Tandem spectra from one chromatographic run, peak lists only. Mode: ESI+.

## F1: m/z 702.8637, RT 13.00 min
BIG PEAKS (33-100%): m/z 90.9771,158.9642,226.9515
MID-SIZE PEAKS (8-33%): m/z 303.3403
SMALL PEAKS (0-8%): m/z 74.0972,129.9882,250.7316,265.9647,362.9264,371.1650,431.8182

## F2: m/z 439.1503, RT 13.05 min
BIG PEAKS (33-100%): m/z 371.1628
MID-SIZE PEAKS (8-33%): m/z 218.2579
SMALL PEAKS (0-8%): m/z 74.0970,81.9259,117.9065,236.9462

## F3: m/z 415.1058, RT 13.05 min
BIG PEAKS (33-100%): m/z 73.0474,91.0579,344.9762,357.1468
MID-SIZE PEAKS (8-33%): m/z 80.9484,82.9451,114.0733,217.7933,303.3302
SMALL PEAKS (0-8%): m/z 68.0322,133.8827,136.9106,146.1703,326.9666,363.9669

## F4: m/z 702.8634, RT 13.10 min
BIG PEAKS (33-100%): m/z 90.9771,158.9641,226.9515
SMALL PEAKS (0-8%): m/z 129.9875,226.9772,362.9276,371.1623

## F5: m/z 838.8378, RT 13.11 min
BIG PEAKS (33-100%): m/z 90.9771,158.9642,226.9515
MID-SIZE PEAKS (8-33%): m/z 219.9425,362.9243
SMALL PEAKS (0-8%): m/z 74.0969,87.0892,174.1565,277.2563,303.3176,303.3539,371.1609,430.9142,538.4357

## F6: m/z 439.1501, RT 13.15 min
BIG PEAKS (33-100%): m/z 371.1628
MID-SIZE PEAKS (8-33%): m/z 217.2130,217.2395
SMALL PEAKS (0-8%): m/z 89.0599,172.9746,303.3365

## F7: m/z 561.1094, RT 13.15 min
BIG PEAKS (33-100%): m/z 357.1470
MID-SIZE PEAKS (8-33%): m/z 218.2630
SMALL PEAKS (0-8%): m/z 284.1447,303.3333,425.1321

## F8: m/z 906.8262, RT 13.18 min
BIG PEAKS (33-100%): m/z 90.9771,158.9639,226.9512
MID-SIZE PEAKS (8-33%): m/z 362.9250
SMALL PEAKS (0-8%): m/z 310.2571,315.1187,371.1628,478.5753

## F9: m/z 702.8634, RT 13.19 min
BIG PEAKS (33-100%): m/z 90.9771,158.9640,226.9514
SMALL PEAKS (0-8%): m/z 72.9740,129.9875,303.3279,326.2743,362.9264,371.1617

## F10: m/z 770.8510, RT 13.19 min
BIG PEAKS (33-100%): m/z 90.9770,158.9641,226.9513
SMALL PEAKS (0-8%): m/z 75.0287,83.0077,129.9868,145.8913,238.1337,255.9290,271.8203,294.9377,295.1868,303.3511,362.9276,371.1655,602.8706

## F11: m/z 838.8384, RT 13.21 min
BIG PEAKS (33-100%): m/z 90.9772,158.9641,226.9514
MID-SIZE PEAKS (8-33%): m/z 294.9376,362.9257
SMALL PEAKS (0-8%): m/z 74.0970,105.8634,283.9234,430.9143,539.8202

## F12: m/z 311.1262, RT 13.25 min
BIG PEAKS (33-100%): m/z 142.9386,311.1259
MID-SIZE PEAKS (8-33%): m/z 218.0093
SMALL PEAKS (0-8%): m/z 80.9269,91.0069,184.8894,303.3267

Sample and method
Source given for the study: environmental samples
Mass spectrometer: Q Exactive
Study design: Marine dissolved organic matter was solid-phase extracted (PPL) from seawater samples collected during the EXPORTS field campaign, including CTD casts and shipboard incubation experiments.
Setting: CTD cast seawater
Material: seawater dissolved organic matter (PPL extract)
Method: LC-MS/MS positive mode, Q Exactive
Title: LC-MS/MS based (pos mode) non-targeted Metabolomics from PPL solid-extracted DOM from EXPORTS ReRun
